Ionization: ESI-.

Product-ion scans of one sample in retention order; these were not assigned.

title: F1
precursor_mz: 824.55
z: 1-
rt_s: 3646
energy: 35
data:
  762.32: 6
  764.26: 100
  765.40: 28

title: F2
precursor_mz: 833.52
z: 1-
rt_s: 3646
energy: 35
data:
  240.95: 19
  255.35: 43
  256.28: 7
  279.24: 17
  297.04: 17
  391.05: 71
  392.16: 15
  415.15: 11
  553.18: 100
  554.22: 29
  555.20: 5
  571.18: 25
  572.29: 6
  577.34: 21
  578.23: 6
  595.25: 5
  599.30: 39
  600.32: 11
  772.25: 12
  773.32: 5
  786.30: 6
  787.18: 5

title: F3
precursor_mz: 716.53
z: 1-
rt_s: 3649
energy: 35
data:
  253.18: 2
  255.20: 32
  256.27: 5
  279.04: 4
  281.17: 100
  282.23: 10
  452.22: 14
  453.17: 3
  473.22: 6
  649.10: 2
  670.40: 2
  671.21: 5
  672.16: 2

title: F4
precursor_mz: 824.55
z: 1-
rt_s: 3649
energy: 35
data:
  762.36: 7
  763.74: 6
  764.36: 100
  765.28: 29

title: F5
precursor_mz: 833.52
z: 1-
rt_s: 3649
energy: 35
data:
  241.04: 19
  255.16: 42
  256.28: 8
  277.32: 6
  279.31: 12
  297.08: 16
  315.05: 4
  391.11: 51
  392.11: 10
  415.03: 6
  553.15: 100
  554.16: 21
  571.25: 21
  577.33: 21
  589.85: 5
  599.30: 33
  600.40: 15
  772.50: 4
  773.39: 5
  785.27: 5
  786.26: 5
  787.11: 4

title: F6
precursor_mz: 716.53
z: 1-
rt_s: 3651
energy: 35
data:
  253.21: 4
  255.17: 31
  256.27: 5
  279.21: 3
  281.16: 100
  282.26: 9
  452.23: 13
  453.21: 4
  473.22: 5
  670.91: 4

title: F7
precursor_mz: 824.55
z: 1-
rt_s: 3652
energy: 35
data:
  762.25: 5
  763.53: 7
  764.28: 100
  765.28: 28

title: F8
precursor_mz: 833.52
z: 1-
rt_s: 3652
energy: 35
data:
  241.01: 15
  255.10: 38
  256.34: 5
  277.23: 4
  279.22: 12
  296.94: 12
  391.23: 53
  392.18: 6
  415.19: 7
  553.23: 100
  554.23: 13
  571.29: 21
  572.27: 4
  575.20: 9
  577.19: 15
  589.88: 4
  591.93: 4
  599.32: 33
  600.27: 6
  772.30: 8
  773.43: 4
  786.17: 8

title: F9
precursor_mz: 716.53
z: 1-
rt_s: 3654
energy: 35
data:
  255.18: 31
  256.19: 5
  281.18: 100
  282.19: 9
  452.21: 11
  453.25: 4
  473.33: 3
  478.14: 4
  649.20: 2
  671.11: 5

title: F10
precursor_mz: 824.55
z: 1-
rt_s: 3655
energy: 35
data:
  762.25: 5
  763.42: 6
  764.32: 100
  765.31: 27
  777.21: 2

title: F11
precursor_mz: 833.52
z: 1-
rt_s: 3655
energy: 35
data:
  241.05: 19
  255.23: 41
  256.18: 6
  258.96: 3
  277.29: 6
  279.18: 15
  297.05: 11
  391.13: 58
  392.12: 9
  553.16: 100
  554.25: 21
  571.27: 20
  575.09: 7
  576.53: 3
  577.26: 13
  590.16: 5
  599.30: 31
  600.26: 12
  771.97: 5
  773.23: 6
  785.32: 3
  786.65: 10

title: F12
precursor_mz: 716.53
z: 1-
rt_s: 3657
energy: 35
data:
  253.26: 3
  255.17: 27
  256.23: 4
  279.27: 3
  281.15: 100
  282.17: 13
  452.22: 17
  453.09: 3
  473.32: 3
  478.18: 2
  670.66: 5
  671.28: 3
